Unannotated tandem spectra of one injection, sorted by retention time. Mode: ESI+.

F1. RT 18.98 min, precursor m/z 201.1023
201.1024 100
108.0444 79
184.1333 25
184.0755 6
172.0999 3
120.0236 3

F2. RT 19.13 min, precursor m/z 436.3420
391.2845 100
337.2318 98
226.1916 37
336.2287 35
418.3265 32
227.1947 29
209.1648 21
322.9175 13
210.1679 12
324.9141 8
211.1523 8
388.8596 6
400.1688 6
114.9365 6
322.3062 6
406.1992 6
386.6656 6
394.1021 6

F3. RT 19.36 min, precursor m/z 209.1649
139.0867 100
100.1121 92
127.0867 68
209.1650 56
110.0601 10
192.1383 9
96.0808 7
190.9332 4
83.0855 4
122.0601 3

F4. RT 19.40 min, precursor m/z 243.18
193.1385 100
196.9535 20
215.1516 18
226.1439 16
173.1228 8
225.1597 7
227.9355 6
197.9615 5
181.9301 5
214.9645 3

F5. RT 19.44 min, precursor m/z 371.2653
354.2387 100
337.2122 26
244.2020 11
336.2281 7
353.2549 6
227.1755 3

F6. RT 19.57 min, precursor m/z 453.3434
436.3365 100
435.3331 30
209.1649 16
336.2281 9
337.2318 5
226.1912 5
210.1681 4
210.1489 4

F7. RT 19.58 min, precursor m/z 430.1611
385.1031 100
320.9189 62
318.9226 21
370.2707 13
208.9529 11
368.0765 9
331.7970 7
413.0771 7
319.9261 7
342.0173 7
210.9510 7
343.3051 5
368.3699 5
392.4623 5
411.7852 4
327.2121 4
195.9968 4
232.8046 4

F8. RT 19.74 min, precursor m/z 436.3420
391.2843 100
337.2317 82
336.2282 49
418.3255 33
226.1917 32
227.1949 29
210.1681 13
209.1642 10
324.9138 9
211.1525 7
322.9154 7
337.9732 7
403.0324 6
253.7864 6
136.0060 6
372.3920 5
333.8882 5
137.9725 5

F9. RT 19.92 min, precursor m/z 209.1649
139.0867 100
100.1121 91
127.0867 73
209.1650 60
110.0601 11
192.1383 10
83.0854 5
96.0807 5
190.9333 4
84.0808 3

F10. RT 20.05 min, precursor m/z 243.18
193.1385 100
196.9535 25
215.1517 16
226.1438 16
173.1230 11
123.1169 9
225.1598 8
227.9355 6
181.9301 6
197.9615 4
214.9640 4

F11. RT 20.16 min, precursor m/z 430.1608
385.1031 100
320.9192 52
343.3068 32
318.9221 21
413.2480 16
411.3333 12
367.1962 12
412.2632 10
413.0754 10
385.2068 8
208.9534 8
342.0192 8
344.3108 8
411.2601 7
355.2428 7
368.0773 7
319.9263 6
354.2391 5

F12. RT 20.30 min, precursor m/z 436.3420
337.2317 100
336.2281 54
418.3258 50
226.1913 48
391.2841 47
227.1948 26
322.9165 15
209.1648 15
324.9130 15
417.3228 14
210.1492 14
337.9730 14
210.1687 11
211.1540 7
372.2094 6
210.9500 6
335.2462 5
423.2888 5

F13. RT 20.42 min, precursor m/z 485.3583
303.1998 100
302.1961 73
386.2731 45
184.1696 39
185.1729 29
425.3092 22
385.2693 13
468.3470 10
468.3370 9
343.3072 5
346.2411 5
202.1076 4
432.5122 3
345.2387 3

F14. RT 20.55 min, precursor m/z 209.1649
139.0867 100
100.1121 80
127.0866 67
209.1649 54
110.0600 11
192.1385 8
96.0808 5
190.9331 4
83.0854 4
98.0964 3

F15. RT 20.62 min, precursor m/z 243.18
193.1386 100
196.9535 34
226.1439 20
215.1517 19
123.1169 17
225.1597 12
173.1229 11
181.9302 10
227.9356 9
197.9612 6
214.9641 5
225.9777 3

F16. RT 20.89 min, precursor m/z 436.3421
391.2845 100
337.2317 83
336.2281 61
418.3258 45
226.1914 37
227.1946 22
209.1650 16
337.9726 14
417.3201 11
210.1674 10
210.1487 8
322.9157 8
242.1091 6
184.9152 6
209.9964 5
226.2218 5
134.0302 5
292.9326 5

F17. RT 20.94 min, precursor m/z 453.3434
436.3364 100
435.3330 30
209.1649 15
336.2279 8
337.2313 6
210.1681 5
226.1913 4
210.1490 3

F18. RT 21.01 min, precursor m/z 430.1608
385.1031 100
320.9194 67
318.9220 39
385.2068 30
343.3066 17
208.9538 15
413.0760 9
210.9503 7
367.1985 7
368.0750 6
411.3344 6
342.0182 5
341.0184 5
384.7667 5
412.3331 5
226.0551 4
280.9017 4
286.8809 4

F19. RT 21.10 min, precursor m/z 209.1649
139.0867 100
100.1121 82
127.0866 63
209.1649 54
110.0601 10
192.1383 9
96.0808 6
83.0854 5
98.0965 3
82.0651 3
190.9334 3

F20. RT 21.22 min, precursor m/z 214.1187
196.1333 100
145.1336 25
158.0275 24
168.9474 10
197.0961 10
120.0233 9
195.9128 8
146.1373 8
136.0058 7
185.1201 7
195.9465 7
125.8352 6
128.0707 6
182.8054 6
80.8818 6
178.1590 6
61.0920 6
150.8924 6

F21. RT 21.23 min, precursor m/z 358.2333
340.2231 100
341.2072 56
323.1965 49
244.2019 4
231.1703 3

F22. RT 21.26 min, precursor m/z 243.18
193.1385 100
196.9535 85
226.1439 59
123.1169 34
225.1598 33
181.9301 25
227.9357 24
197.9613 22
215.1513 18
173.1230 15
214.9640 11
225.9771 11
198.9692 7
120.0236 5
224.9931 4
127.1224 4
122.8843 3

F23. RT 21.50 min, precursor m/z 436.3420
391.2843 100
337.2317 97
336.2279 55
418.3261 50
226.1913 30
227.1945 23
209.1654 19
210.1490 15
324.9133 11
417.3227 10
391.2022 10
337.9724 9
211.1523 9
322.9161 9
210.1680 8
179.1367 7
323.9193 6
417.7903 6

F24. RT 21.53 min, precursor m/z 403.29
358.0557 100
384.7661 30
340.0467 5
306.8051 4
365.1841 4
277.1751 4
165.8704 4
254.8685 4
183.9275 3
237.8634 3
169.9091 3
209.1306 3
385.8347 3
137.1718 3
139.9348 3
376.3805 3

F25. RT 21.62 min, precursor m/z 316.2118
217.1264 100
216.1231 60
176.0918 25
177.0950 19
261.1527 13
159.0651 4
260.1489 3
160.0687 3

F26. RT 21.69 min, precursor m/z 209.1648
139.0866 100
100.1121 88
127.0866 66
209.1649 61
110.0601 11
192.1384 10
96.0807 6
83.0854 5
82.0651 4
190.9334 4
98.0964 3

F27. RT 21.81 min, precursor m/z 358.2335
340.2229 100
323.1964 55
341.2070 54
244.2019 4
231.1703 4

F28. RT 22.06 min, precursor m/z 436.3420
391.2845 100
337.2317 79
418.3257 41
336.2283 35
226.1914 30
227.1946 22
209.1647 15
417.3228 13
210.1488 10
324.9130 10
211.1515 9
322.9154 8
210.1672 7
390.7699 6
279.1612 6
257.8858 5
235.7725 5
325.0204 5

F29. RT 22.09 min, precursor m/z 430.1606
385.1030 100
320.9190 61
318.9223 32
385.2067 26
342.0178 14
368.0764 11
208.9529 11
319.9272 9
413.0757 6
338.8821 5
174.8093 4
207.1596 4
258.8928 4
344.4104 4
198.9385 4
235.0818 4
144.9863 4
377.1720 4

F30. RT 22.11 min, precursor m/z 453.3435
436.3365 100
435.3331 43
209.1649 18
336.2281 10
226.1913 5
337.2314 5
210.1682 4
210.1488 3

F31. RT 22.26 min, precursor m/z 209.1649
139.0867 100
100.1121 87
127.0866 62
209.1650 54
110.0600 12
192.1382 8
96.0808 6
83.0855 4
82.0651 4

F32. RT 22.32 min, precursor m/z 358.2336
340.2231 100
341.2071 52
323.1965 44
244.2021 4

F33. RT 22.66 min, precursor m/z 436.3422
337.2316 100
391.2841 98
336.2281 68
418.3255 52
226.1914 45
227.1951 26
211.1522 17
210.1496 15
417.3211 15
210.1680 14
322.9153 14
209.1655 13
324.9140 11
337.9759 11
384.4062 8
183.1832 6
114.8518 6
403.3545 6

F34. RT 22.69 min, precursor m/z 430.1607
385.2067 100
385.1030 53
320.9192 13
367.1960 8
318.9222 7
368.0753 6
342.0163 4
208.9532 4
412.3011 3

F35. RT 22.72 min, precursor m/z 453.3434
436.3364 100
435.3331 48
209.1649 21
336.2281 12
226.1913 7
337.2314 6
210.1681 4
210.1488 3
453.3433 3

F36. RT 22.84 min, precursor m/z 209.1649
139.0866 100
100.1121 89
127.0866 67
209.1649 64
110.0601 10
192.1384 8
96.0808 6
83.0854 4

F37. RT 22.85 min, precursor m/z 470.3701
453.3436 100
470.3700 49
435.3330 37
452.3594 36
343.3067 29
244.2020 20
336.2281 15
337.2121 15
209.1648 14
354.2387 11
210.1489 9
227.1753 6
226.1914 5
417.3223 3

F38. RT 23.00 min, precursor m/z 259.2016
209.1649 100
227.1754 53
259.2017 19
100.1121 17
210.1489 15
117.1386 5
242.1751 5

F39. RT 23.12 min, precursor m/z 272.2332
255.1704 100
226.9279 16
227.1471 10
244.9388 4
254.9313 4
201.9744 4
244.2020 4

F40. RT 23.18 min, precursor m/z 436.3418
337.2317 100
336.2281 51
391.2841 48
418.3254 40
227.1947 38
226.1914 33
209.1648 23
210.1491 16
324.9125 14
210.1685 12
322.9164 12
211.1520 8
436.3369 7
417.3217 6
171.9691 5
177.7895 5
314.1325 5
230.8335 4

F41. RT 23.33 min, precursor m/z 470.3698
453.3436 100
470.3699 51
435.3329 35
452.3595 32
343.3067 28
244.2020 19
209.1649 17
337.2120 16
336.2279 15
354.2387 9
210.1489 9
227.1754 5
226.1913 5
417.3226 3

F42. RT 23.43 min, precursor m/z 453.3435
436.3364 100
435.3331 74
209.1649 27
336.2281 15
226.1914 8
337.2317 6
210.1682 6
210.1489 5
453.3437 5
417.3225 3

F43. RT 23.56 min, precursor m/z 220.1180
192.0292 100
174.0190 13
177.0182 9
174.9563 9
103.0253 4
180.7937 4
150.1486 4
153.8213 3
142.9808 3
209.7885 3
79.9208 3
71.0056 3

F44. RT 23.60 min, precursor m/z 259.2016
209.1649 100
227.1754 55
100.1120 18
210.1489 14
259.2017 9
242.1750 5
117.1386 5

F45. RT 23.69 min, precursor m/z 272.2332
255.1704 100
227.1474 21
226.9271 11
244.9383 4
201.9738 4
254.9306 4

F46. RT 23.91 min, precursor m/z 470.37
453.3436 100
470.3700 55
435.3331 37
452.3595 35
343.3067 29
244.2019 20
209.1649 16
337.2119 16
336.2280 16
354.2387 11
210.1489 10
227.1754 6
226.1913 5

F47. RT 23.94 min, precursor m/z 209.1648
139.0867 100
100.1121 91
127.0867 63
209.1650 52
110.0600 11
192.1384 10
96.0807 5
83.0854 5

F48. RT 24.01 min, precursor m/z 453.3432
436.3364 100
435.3332 82
209.1649 32
336.2281 20
226.1913 10
337.2316 8
210.1489 7
210.1681 6
453.3436 6
417.3224 4
418.3255 3

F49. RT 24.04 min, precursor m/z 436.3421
337.2315 100
336.2280 53
391.2843 43
418.3259 38
226.1914 37
227.1947 28
209.1649 14
210.1491 12
210.1685 10
322.9164 10
417.3225 9
324.9126 9
211.1529 7
337.9733 5
423.2968 4
375.8351 4
376.3672 4
168.8403 3

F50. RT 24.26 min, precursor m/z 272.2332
255.1704 100
227.1473 25
226.9277 22
120.0234 5
254.9308 5
244.9394 5
256.0215 4
250.1447 4
181.9481 4
64.9544 3
124.8630 3
222.7610 3
240.0479 3

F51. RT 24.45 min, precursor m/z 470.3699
453.3436 100
470.3700 50
435.3330 37
452.3594 34
343.3068 29
244.2020 21
337.2120 17
209.1649 16
336.2281 15
354.2386 11
210.1489 10
227.1755 5
226.1914 5

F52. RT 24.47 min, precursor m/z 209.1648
139.0867 100
100.1121 79
127.0866 59
209.1649 54
110.0600 9
192.1384 8
83.0855 5
96.0808 4
82.0651 3

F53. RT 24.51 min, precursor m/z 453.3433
436.3364 100
435.3332 58
209.1649 23
336.2280 14
226.1914 7
337.2317 6
210.1681 5
210.1489 5
453.3435 4

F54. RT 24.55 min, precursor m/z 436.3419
337.2316 100
336.2280 76
391.2845 67
418.3260 42
226.1911 40
227.1948 31
209.1646 24
210.1488 19
417.3231 15
210.1681 12
337.9725 9
436.3361 8
322.9156 8
324.9128 7
211.1522 5
374.2046 5
164.2072 5
150.9307 5

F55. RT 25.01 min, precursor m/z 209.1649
139.0867 100
100.1121 95
127.0867 66
209.1650 56
110.0600 13
192.1384 8
96.0807 5
83.0855 5
190.9328 3
84.0807 3
82.0649 3

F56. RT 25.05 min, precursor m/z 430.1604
385.1029 100
320.9193 78
318.9221 38
208.9532 18
385.2067 17
368.0757 11
342.0186 9
413.0787 8
319.9241 7
210.9498 6
360.0309 5
358.0819 4
290.2373 4
303.0171 4
322.2017 4
157.1741 3
157.8057 3
181.8901 3

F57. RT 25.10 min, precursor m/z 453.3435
436.3364 100
435.3331 57
209.1649 22
336.2281 13
337.2316 7
226.1914 7
210.1680 4
210.1489 4
453.3439 3

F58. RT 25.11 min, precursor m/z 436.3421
337.2317 100
391.2846 54
336.2280 51
226.1914 34
418.3255 34
227.1950 25
209.1644 20
210.1682 14
324.9136 12
210.1491 11
322.9166 11
211.1522 9
417.3232 7
169.9247 5
122.8499 5
321.1462 5
389.8498 5
332.9196 4

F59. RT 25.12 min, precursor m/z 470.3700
453.3436 100
470.3701 35
435.3330 33
452.3592 32
343.3067 27
244.2020 18
209.1649 16
337.2122 16
336.2279 15
354.2389 11
210.1488 9
226.1912 6
227.1754 6

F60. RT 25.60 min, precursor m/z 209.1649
139.0867 100
100.1121 93
127.0866 64
209.1650 53
110.0600 9
192.1383 9
96.0808 5
83.0855 5
82.0651 3

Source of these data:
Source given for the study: environmental samples
MS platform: LTQ Orbitrap Velos Pro
Sample: material: stream water; microcosm type: abiotic; time: day 7; health: hydraulic fracturing unimpacted; treatment: DBNPA biocide; setting: East Elk stream
Data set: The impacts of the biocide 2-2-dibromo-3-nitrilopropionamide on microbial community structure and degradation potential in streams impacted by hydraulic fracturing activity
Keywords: DBNPA, small molecule, bromine, stream water, fracking, metabolite
Accession: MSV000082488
